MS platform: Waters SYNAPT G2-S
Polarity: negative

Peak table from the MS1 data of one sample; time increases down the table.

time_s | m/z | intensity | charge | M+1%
79 | 208.983 | 2.4e2 | - | -
79 | 493.101 | 2.2e2 | - | -
83 | 186.929 | 9.0e2 | - | -
83 | 345.041 | 7.3e2 | - | -
83 | 254.915 | 7.0e2 | - | -
83 | 245.113 | 5.9e2 | - | -
83 | 381.008 | 5.6e2 | - | -
83 | 267.092 | 4.9e2 | - | -
83 | 284.086 | 4.2e2 | - | -
83 | 242.029 | 4.2e2 | - | -
83 | 162.021 | 4.0e2 | - | -
83 | 439.010 | 4.0e2 | - | -
83 | 123.009 | 3.9e2 | - | -
83 | 322.949 | 3.8e2 | - | -
83 | 172.992 | 2.6e2 | - | -
87 | 103.040 | 9.4e2 | - | -
87 | 280.988 | 6.6e2 | - | -
87 | 152.071 | 6.1e2 | - | -
87 | 130.966 | 5.0e2 | - | -
87 | 231.013 | 4.6e2 | - | -
87 | 410.987 | 3.5e2 | - | -
87 | 146.961 | 2.9e2 | - | -
91 | 243.048 | 9.0e2 | - | -
91 | 463.003 | 5.0e2 | - | -
91 | 484.983 | 2.8e2 | - | -
91 | 299.036 | 2.3e2 | - | -
94 | 112.986 | 8.2e2 | - | -
94 | 145.931 | 5.4e2 | - | -
94 | 258.975 | 5.2e2 | - | -
94 | 326.960 | 3.0e2 | - | -
94 | 397.070 | 1.9e2 | - | -
99 | 143.035 | 4.8e2 | - | -
102 | 347.056 | 5.1e2 | - | -
107 | 329.046 | 6.9e2 | - | -
107 | 202.071 | 5.1e2 | - | -
111 | 220.063 | 9.3e2 | - | -
116 | 403.116 | 9.7e2 | - | -
116 | 183.029 | 8.6e2 | - | -
116 | 198.075 | 5.0e2 | - | -
119 | 355.085 | 9.1e2 | - | -
119 | 233.101 | 8.4e2 | - | -
119 | 157.013 | 7.3e2 | - | -
119 | 363.125 | 7.1e2 | - | -
119 | 331.062 | 6.1e2 | - | -
123 | 417.099 | 9.7e2 | - | -
123 | 253.069 | 8.4e2 | - | -
123 | 185.044 | 7.7e2 | - | -
123 | 103.004 | 7.1e2 | - | -
123 | 244.026 | 7.0e2 | - | -
123 | 423.125 | 6.5e2 | - | -
123 | 241.070 | 5.4e2 | - | -
127 | 417.130 | 9.3e2 | - | -
127 | 201.076 | 8.0e2 | - | -
127 | 167.070 | 7.0e2 | - | -
131 | 485.120 | 8.7e2 | - | -
136 | 281.099 | 7.4e2 | - | -
136 | 287.147 | 7.0e2 | - | -
139 | 467.109 | 9.5e2 | - | -
139 | 257.100 | 9.0e2 | - | -
139 | 221.044 | 8.7e2 | - | -
139 | 421.107 | 8.2e2 | - | -
139 | 331.008 | 7.7e2 | - | -
139 | 537.147 | 7.1e2 | - | -
139 | 235.059 | 6.5e2 | - | -
139 | 309.096 | 5.6e2 | - | -
144 | 441.133 | 9.1e2 | - | -
144 | 479.111 | 6.0e2 | - | -
144 | 283.113 | 4.7e2 | - | -
148 | 402.143 | 9.7e2 | - | -
148 | 396.093 | 6.6e2 | - | -
151 | 443.148 | 6.8e2 | - | -
151 | 483.141 | 3.9e2 | - | -
156 | 449.100 | 7.5e2 | - | -
156 | 229.106 | 5.7e2 | - | -
156 | 489.092 | 4.7e2 | - | -
156 | 311.020 | 4.1e2 | - | -
160 | 223.095 | 9.1e2 | - | -
160 | 131.036 | 6.5e2 | - | -
160 | 407.090 | 5.7e2 | - | -
160 | 505.129 | 5.6e2 | - | -
164 | 405.111 | 8.0e2 | - | -
164 | 227.127 | 8.0e2 | - | -
164 | 389.176 | 6.6e2 | - | -
164 | 122.037 | 6.6e2 | - | -
168 | 427.153 | 8.7e2 | - | -
168 | 431.089 | 5.0e2 | - | -
173 | 265.068 | 7.2e2 | - | -
176 | 188.070 | 2.8e2 | - | -
180 | 557.251 | 6.3e2 | - | -
180 | 373.142 | 3.3e2 | - | -
185 | 241.106 | 9.1e2 | - | -
185 | 465.126 | 8.3e2 | - | -
185 | 263.088 | 6.6e2 | - | -
185 | 221.079 | 6.0e2 | - | -
185 | 473.189 | 5.8e2 | - | -
188 | 287.147 | 6.3e2 | - | -
188 | 461.149 | 5.6e2 | - | -
188 | 461.099 | 4.8e2 | - | -
188 | 315.049 | 4.7e2 | - | -
188 | 495.166 | 2.5e2 | - | -
193 | 219.122 | 9.4e2 | - | -
193 | 494.156 | 8.9e2 | - | -
193 | 443.148 | 6.9e2 | - | -
193 | 165.040 | 6.4e2 | - | -
193 | 276.085 | 6.3e2 | - | -
193 | 307.077 | 4.2e2 | - | -
193 | 261.074 | 3.5e2 | - | -
193 | 293.100 | 3.4e2 | - | -
193 | 315.014 | 3.1e2 | - | -
196 | 239.091 | 9.3e2 | - | -
196 | 271.024 | 8.9e2 | - | -
196 | 265.103 | 8.5e2 | - | -
196 | 384.130 | 7.6e2 | - | -
196 | 162.024 | 6.4e2 | - | -
196 | 179.054 | 5.5e2 | - | -
196 | 384.929 | 4.0e2 | - | -
196 | 491.108 | 3.3e2 | - | -
196 | 426.179 | 3.1e2 | - | -
196 | 193.085 | 2.7e2 | - | -
196 | 497.158 | 2.6e2 | - | -
196 | 341.027 | 2.4e2 | - | -
201 | 355.046 | 8.9e2 | - | -
201 | 251.089 | 5.8e2 | - | -
201 | 269.100 | 4.2e2 | - | -
201 | 215.128 | 3.8e2 | - | -
201 | 541.255 | 3.5e2 | - | -
201 | 493.125 | 2.5e2 | - | -
201 | 180.912 | 2.3e2 | - | -
205 | 185.117 | 9.9e2 | - | -
205 | 435.087 | 7.6e2 | - | -
205 | 151.076 | 6.9e2 | - | -
205 | 431.146 | 6.2e2 | - | -
208 | 303.085 | 8.6e2 | - | -
208 | 327.105 | 7.1e2 | - | -
208 | 253.106 | 6.8e2 | - | -
208 | 439.111 | 3.4e2 | - | -
208 | 404.160 | 3.4e2 | - | -
208 | 247.096 | 3.2e2 | - | -
208 | 497.113 | 2.6e2 | - | -
208 | 332.117 | 2.6e2 | - | -
213 | 473.101 | 6.5e2 | - | -
213 | 163.075 | 6.3e2 | - | -
213 | 269.136 | 6.2e2 | - | -
213 | 467.147 | 6.0e2 | - | -
213 | 291.105 | 4.5e2 | - | -
213 | 167.918 | 2.4e2 | - | -
213 | 271.062 | 2.1e2 | - | -
216 | 381.024 | 8.7e2 | - | -
216 | 150.916 | 1.5e2 | - | -
221 | 321.152 | 8.8e2 | - | -
221 | 146.961 | 8.2e2 | - | -
221 | 327.050 | 5.2e2 | - | -
221 | 190.928 | 2.9e2 | - | -
224 | 389.080 | 7.7e2 | - | -
224 | 368.076 | 5.5e2 | - | -
224 | 322.129 | 3.6e2 | - | -
229 | 431.186 | 9.8e2 | - | -
229 | 331.135 | 5.6e2 | - | -
229 | 254.924 | 5.3e2 | - | -
229 | 304.911 | 5.3e2 | - | -
229 | 271.152 | 5.2e2 | - | -
229 | 395.094 | 4.8e2 | - | -
229 | 235.097 | 4.0e2 | - | -
229 | 378.913 | 3.7e2 | - | -
229 | 305.099 | 3.6e2 | - | -
229 | 499.169 | 2.3e2 | - | -
229 | 353.118 | 2.0e2 | - | -
233 | 445.171 | 9.3e2 | - | -
233 | 461.197 | 5.2e2 | - | -
233 | 254.915 | 4.2e2 | - | -
233 | 229.143 | 4.0e2 | - | -
233 | 331.078 | 3.8e2 | - | -
233 | 171.102 | 3.6e2 | - | -
233 | 297.129 | 3.4e2 | - | -
233 | 365.881 | 3.2e2 | - | -
233 | 497.101 | 2.9e2 | - | -
233 | 275.090 | 2.8e2 | - | -
233 | 158.978 | 2.1e2 | - | -
233 | 143.936 | 2.0e2 | - | -
236 | 247.153 | 8.1e2 | - | -
236 | 201.022 | 7.0e2 | - | -
236 | 547.094 | 6.3e2 | - | -
241 | 387.160 | 5.1e2 | - | -
241 | 188.009 | 3.4e2 | - | -
241 | 172.991 | 2.9e2 | - | -
241 | 432.186 | 2.2e2 | - | -
241 | 465.129 | 1.9e2 | - | -
244 | 205.049 | 8.8e2 | - | -
244 | 334.128 | 3.5e2 | - | -
244 | 149.907 | 2.9e2 | - | -
244 | 223.096 | 2.7e2 | - | -
249 | 242.942 | 9.6e2 | - | -
249 | 421.106 | 7.7e2 | - | -
249 | 163.040 | 6.8e2 | - | -
249 | 443.186 | 4.1e2 | - | -
249 | 269.138 | 3.6e2 | - | -
249 | 114.989 | 2.3e2 | - | -
253 | 469.162 | 9.1e2 | - | -
253 | 525.223 | 8.4e2 | - | -
253 | 287.019 | 7.1e2 | - | -
